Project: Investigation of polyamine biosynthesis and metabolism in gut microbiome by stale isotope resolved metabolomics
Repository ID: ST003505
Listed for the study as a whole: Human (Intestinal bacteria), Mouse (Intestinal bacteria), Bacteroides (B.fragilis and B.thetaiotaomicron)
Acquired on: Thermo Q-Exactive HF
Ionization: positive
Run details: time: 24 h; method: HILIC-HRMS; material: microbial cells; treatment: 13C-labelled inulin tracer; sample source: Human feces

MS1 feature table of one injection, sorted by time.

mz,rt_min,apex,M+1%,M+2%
148.013,9.73,1.7e5,-,-
102.055,9.74,9.5e5,12,-
104.071,9.75,9.9e5,-,-
136.062,9.75,5.1e5,10,-
275.171,9.75,2.0e5,-,-
333.188,9.80,3.2e5,-,-
89.108,9.81,1.8e5,-,-
95.061,9.81,1.4e5,-,-
76.040,9.82,2.1e6,-,-
104.071,9.82,1.9e6,4,-
133.086,9.82,1.8e6,7,-
101.060,9.82,1.1e6,-,-
88.076,9.82,6.4e5,-,-
103.125,9.82,3.8e5,-,-
70.066,9.82,3.6e5,-,-
72.081,9.82,3.3e5,-,-
99.081,9.82,2.8e5,-,-
219.097,9.82,2.1e5,-,-
118.123,9.82,2.1e5,-,-
128.082,9.82,1.8e5,-,-
90.092,9.82,1.8e5,-,-
119.107,9.82,1.6e5,-,-
158.117,9.82,1.5e5,-,-
147.101,9.82,1.5e5,-,-
136.021,9.82,1.9e6,-,-
276.166,9.82,4.1e5,-,-
172.072,9.82,1.8e5,-,-
346.208,9.82,1.4e5,-,-
201.087,9.82,1.3e5,-,-
248.113,9.83,6.6e5,15,-
132.057,9.83,2.5e5,-,-
214.059,9.83,2.3e5,-,-
242.186,9.83,2.3e5,-,-
296.258,9.83,2.2e5,-,-
149.045,9.83,1.9e5,-,-
250.169,9.89,2.8e5,-,-
247.159,9.89,2.2e5,-,-
104.071,9.90,1.9e6,-,-
133.086,9.90,1.5e6,-,-
113.071,9.90,6.3e5,-,-
131.081,9.90,3.5e5,-,-
97.065,9.90,1.4e5,-,-
351.198,9.90,2.7e5,-,-
246.156,9.91,2.1e6,-,-
198.085,9.91,1.0e6,-,-
177.100,9.91,3.5e5,-,-
372.101,9.91,2.8e5,-,-
251.173,9.91,2.5e5,-,-
250.119,9.91,2.2e5,-,-
249.166,9.91,2.2e5,-,-
252.126,9.91,1.5e5,-,-
305.182,9.91,1.5e5,-,-
115.087,9.91,1.4e5,-,-
387.190,9.91,1.7e5,-,-
104.071,9.94,1.1e6,-,-
70.066,9.94,3.5e5,-,-
138.058,9.94,2.4e5,-,-
148.034,9.94,2.4e5,-,-
178.110,9.94,2.0e5,-,-
185.077,9.94,1.8e5,-,-
176.096,9.94,1.7e5,-,-
114.055,9.94,1.6e5,-,-
163.061,9.97,2.8e5,-,-
90.046,9.98,3.8e5,-,-
70.066,9.98,3.2e5,-,-
138.058,9.98,2.7e5,-,-
177.058,9.98,2.1e5,-,-
133.086,9.98,1.5e6,-,-
135.048,9.98,4.6e5,-,-
74.097,10.00,2.2e6,-,-
221.160,10.00,1.7e5,-,-
178.062,10.02,1.8e6,-,-
104.071,10.02,1.7e6,-,-
181.072,10.02,1.1e6,5,-
176.055,10.02,1.0e6,-,-
102.125,10.02,6.0e5,-,-
122.063,10.02,5.7e5,-,-
179.065,10.02,5.6e5,-,-
90.046,10.02,4.7e5,-,-
119.044,10.02,3.3e5,-,-
70.066,10.02,2.9e5,-,-
180.069,10.02,2.1e5,-,-
76.031,10.02,1.9e5,-,-
304.042,10.02,1.4e5,-,-
200.044,10.02,1.3e5,-,-
258.984,10.03,1.5e6,7,9
136.051,10.03,6.4e5,-,-
189.090,10.03,5.8e5,-,-
116.034,10.03,5.2e5,-,-
130.050,10.03,5.0e5,5,-
160.051,10.03,4.7e5,-,-
245.113,10.03,4.7e5,12,-
195.042,10.03,3.5e5,-,-
158.045,10.03,2.8e5,-,-
224.170,10.03,2.4e5,-,-
161.055,10.03,1.7e5,-,-
214.014,10.03,1.7e5,-,-
225.173,10.03,1.7e5,-,-
142.589,10.03,1.6e5,-,-
136.021,10.03,1.6e6,-,-
